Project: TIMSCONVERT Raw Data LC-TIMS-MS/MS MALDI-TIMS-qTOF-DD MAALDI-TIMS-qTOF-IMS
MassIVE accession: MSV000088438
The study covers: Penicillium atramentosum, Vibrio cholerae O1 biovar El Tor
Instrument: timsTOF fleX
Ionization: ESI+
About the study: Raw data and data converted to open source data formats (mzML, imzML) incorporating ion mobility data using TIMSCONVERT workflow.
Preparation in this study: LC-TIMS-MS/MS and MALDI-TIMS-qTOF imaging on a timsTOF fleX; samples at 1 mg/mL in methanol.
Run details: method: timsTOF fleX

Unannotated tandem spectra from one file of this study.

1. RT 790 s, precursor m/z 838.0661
(113.134,28.6) / (460.978,28.9) / (491.826,27.8) / (785.851,31.7) / (786.179,29.4) / (822.008,27.8) / (835.601,32.2) / (836.072,30.4) / (836.081,73.4) / (836.095,100.0) / (836.099,40.7) / (836.104,32.7) / (836.108,32.5) / (838.074,54.6)

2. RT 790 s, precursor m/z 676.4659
(133.087,62.7) / (322.744,38.0) / (365.287,30.3) / (389.787,30.5) / (504.133,32.6) / (671.797,30.8) / (674.121,48.1) / (674.454,43.2) / (674.495,30.3) / (674.770,30.1) / (676.458,40.1) / (676.466,85.7) / (676.470,54.0) / (676.474,100.0)

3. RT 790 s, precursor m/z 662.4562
(133.087,72.8) / (173.154,86.4) / (428.033,42.7) / (443.297,42.4) / (659.432,46.2) / (660.447,61.1) / (660.471,69.3) / (660.483,45.9) / (660.800,45.3) / (660.812,44.3) / (660.901,47.5) / (660.926,52.5) / (662.450,50.3) / (662.458,100.0)

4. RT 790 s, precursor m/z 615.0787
(173.152,29.8) / (227.240,38.7) / (286.868,29.2) / (322.744,28.4) / (377.932,36.8) / (380.760,29.0) / (459.059,28.7) / (533.115,32.3) / (582.404,31.8) / (607.409,35.9) / (613.273,33.2) / (615.075,28.1) / (615.079,35.9) / (615.086,100.0)

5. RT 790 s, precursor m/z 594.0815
(117.095,88.4) / (173.156,60.5) / (185.136,100.0) / (243.179,62.1) / (249.197,50.5) / (255.268,53.2) / (285.868,51.1) / (376.247,51.6) / (402.290,71.6) / (407.952,52.1) / (435.338,82.1) / (497.866,76.3) / (524.358,54.7) / (592.427,50.0)

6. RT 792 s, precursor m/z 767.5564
(167.031,31.0) / (225.058,24.3) / (423.380,24.3) / (425.323,24.3) / (593.358,12.5) / (594.367,23.9) / (659.521,24.7) / (679.478,26.7) / (765.588,19.6) / (767.557,23.9) / (767.562,100.0) / (767.566,54.5)

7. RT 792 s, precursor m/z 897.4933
(101.063,64.4) / (117.091,74.1) / (143.110,74.1) / (147.103,77.8) / (200.169,100.0) / (824.502,40.4) / (890.289,72.1) / (892.534,51.0) / (892.539,38.5) / (894.542,79.8) / (895.303,89.4) / (897.494,51.9) / (897.498,53.8) / (897.503,82.7)

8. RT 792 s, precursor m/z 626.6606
(534.608,0.9) / (626.659,42.7) / (626.663,100.0) / (626.667,22.6)

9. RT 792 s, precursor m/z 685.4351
(99.096,13.6) / (100.112,1.9) / (101.072,13.3) / (101.131,4.2) / (355.290,4.6) / (685.435,100.0)

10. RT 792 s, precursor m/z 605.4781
(199.171,75.0) / (446.377,56.0) / (499.383,70.0) / (537.176,10.0) / (537.319,67.0) / (594.513,51.0) / (603.513,37.0) / (603.525,16.0) / (605.475,42.0) / (605.483,100.0)

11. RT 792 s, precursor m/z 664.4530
(111.043,33.9) / (145.126,22.3) / (176.890,27.2) / (217.179,19.8) / (241.239,20.8) / (277.222,20.5) / (289.239,18.0) / (441.296,28.6) / (647.434,23.7) / (647.443,18.4) / (662.552,13.4) / (664.445,30.4) / (664.449,25.1) / (664.461,100.0)

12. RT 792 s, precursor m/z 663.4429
(101.096,21.7) / (185.119,21.1) / (383.922,27.4) / (472.300,21.5) / (535.376,25.6) / (629.328,21.1) / (659.196,21.7) / (661.316,21.1) / (661.348,21.7) / (661.353,30.9) / (661.796,32.5) / (663.443,61.3) / (663.447,100.0) / (663.451,29.7)

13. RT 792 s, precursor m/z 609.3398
(105.070,4.7) / (609.343,100.0)

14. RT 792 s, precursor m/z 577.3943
(147.082,22.1) / (427.164,15.0) / (575.328,14.7) / (577.388,100.0) / (577.396,94.4)

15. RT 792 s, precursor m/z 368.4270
(130.161,4.6) / (198.189,5.0) / (368.423,45.7) / (368.426,100.0) / (368.429,98.0) / (368.432,34.8)

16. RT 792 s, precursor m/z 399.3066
(98.986,44.4) / (118.082,48.9) / (199.075,36.3) / (299.165,96.3) / (331.225,100.0) / (358.152,43.7)

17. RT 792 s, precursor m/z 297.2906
(186.224,24.4) / (187.087,5.8) / (237.265,7.0) / (254.287,47.7) / (280.264,22.1) / (297.290,100.0) / (297.293,93.0)

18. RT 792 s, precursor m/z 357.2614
(161.054,12.1) / (287.168,6.5) / (289.127,10.5) / (317.156,4.5) / (357.262,22.7) / (357.265,100.0)

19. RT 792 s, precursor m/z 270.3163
(186.224,2.1) / (186.226,1.1) / (270.317,36.4) / (270.319,100.0)

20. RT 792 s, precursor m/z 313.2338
(111.028,10.7) / (273.159,12.4) / (313.233,13.5) / (313.236,100.0)

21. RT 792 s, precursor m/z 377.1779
(182.984,5.0) / (184.982,14.2) / (241.998,1.4) / (252.883,3.8) / (311.017,2.8) / (377.177,42.2) / (377.180,100.0) / (377.183,73.7)

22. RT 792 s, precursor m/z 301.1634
(184.982,22.3) / (201.244,23.8) / (229.104,20.0) / (231.089,24.1) / (301.161,47.2) / (301.164,100.0) / (301.166,18.5)

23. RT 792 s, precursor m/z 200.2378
(116.144,3.6) / (116.146,7.3) / (117.149,0.5) / (200.239,59.1) / (200.241,100.0)

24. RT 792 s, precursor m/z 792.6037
(130.159,100.0) / (132.143,46.2) / (200.239,28.6) / (321.201,32.7) / (714.575,15.6) / (725.532,10.6) / (773.606,6.0) / (775.687,6.0) / (778.581,23.1) / (790.554,8.0) / (790.616,21.6) / (790.634,50.7)

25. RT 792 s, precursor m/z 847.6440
(634.520,19.4) / (647.499,48.1) / (648.577,9.3) / (673.510,62.1) / (845.594,23.1) / (847.635,51.9) / (847.645,100.0)

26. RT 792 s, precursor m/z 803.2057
(105.070,38.5) / (115.079,40.3) / (115.113,37.2) / (117.103,36.4) / (131.075,40.3) / (133.087,59.3) / (346.231,45.5) / (541.349,38.1) / (781.189,38.5) / (800.860,100.0) / (801.200,50.2) / (801.527,35.5) / (801.536,43.7) / (801.562,35.9)

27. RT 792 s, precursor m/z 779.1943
(99.082,49.7) / (102.071,42.9) / (115.113,72.3) / (173.156,55.5) / (643.604,61.8) / (654.931,42.4) / (744.063,44.0) / (776.849,41.4) / (777.175,40.3) / (777.224,67.0) / (777.532,57.1) / (777.536,61.8) / (777.550,68.1) / (779.199,100.0)

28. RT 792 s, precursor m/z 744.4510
(105.069,74.5) / (105.070,48.0) / (105.074,44.9) / (115.113,66.1) / (161.121,48.5) / (349.246,45.8) / (660.897,47.6) / (738.998,52.9) / (742.159,77.5) / (742.168,100.0) / (742.499,85.9) / (742.818,44.0) / (744.451,62.5) / (744.460,68.3)

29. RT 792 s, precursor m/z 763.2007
(101.058,100.0) / (117.095,86.9) / (488.342,87.7) / (583.060,71.0) / (679.936,89.5) / (738.491,71.0) / (741.828,66.7) / (742.499,69.3) / (754.549,70.2) / (758.534,68.4) / (761.013,85.1) / (761.035,79.0) / (761.488,86.0) / (763.207,95.6)

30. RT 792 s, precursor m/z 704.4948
(100.087,42.3) / (115.113,53.5) / (117.093,41.2) / (117.095,39.1) / (139.076,41.8) / (197.229,55.0) / (301.221,46.8) / (467.327,39.1) / (650.873,41.8) / (699.963,42.3) / (702.201,57.9) / (704.494,47.9) / (704.498,100.0) / (704.502,44.7)
